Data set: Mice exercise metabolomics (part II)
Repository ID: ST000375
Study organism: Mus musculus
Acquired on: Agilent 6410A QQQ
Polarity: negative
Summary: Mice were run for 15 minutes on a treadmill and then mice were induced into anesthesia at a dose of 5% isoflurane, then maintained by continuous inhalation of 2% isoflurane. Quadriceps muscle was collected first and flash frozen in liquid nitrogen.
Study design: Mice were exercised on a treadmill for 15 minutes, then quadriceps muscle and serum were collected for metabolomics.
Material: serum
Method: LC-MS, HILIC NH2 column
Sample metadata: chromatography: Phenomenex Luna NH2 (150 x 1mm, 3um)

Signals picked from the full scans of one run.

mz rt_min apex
437.088 10.46 1.1e4
176.985 10.91 4.5e3
59.016 10.94 8.9e3
255.235 10.98 7.2e3
92.929 11.01 4.6e3
141.018 11.03 3.3e4
198.894 11.03 3.2e3
116.971 11.04 4.2e3
163.025 11.11 8.0e3
134.897 12.19 3.3e3
195.049 12.28 3.6e3
195.812 12.29 4.7e3
255.234 12.33 7.0e3
197.809 12.36 5.6e3
208.935 12.44 1.2e4
160.843 12.44 3.9e3
286.913 12.46 7.3e3
210.933 12.46 5.7e3
980.017 12.49 6.1e4
288.910 12.49 3.5e3
805.987 12.51 5.8e3
141.025 12.56 7.7e3
210.940 12.56 5.0e3
207.077 12.58 6.4e3
288.917 12.59 3.5e3
232.933 12.61 1.1e4
141.019 12.66 6.4e3
805.987 12.66 4.9e3
966.001 12.68 9.1e3
197.810 12.71 6.1e3
255.235 12.76 7.1e3
248.974 12.79 5.0e3
274.054 12.89 3.3e3
325.021 12.94 3.8e3
249.040 12.99 6.9e3
134.896 13.03 3.3e3
247.043 13.06 1.7e4
195.813 13.06 4.8e3
261.059 13.16 3.3e3
172.960 13.18 7.1e3
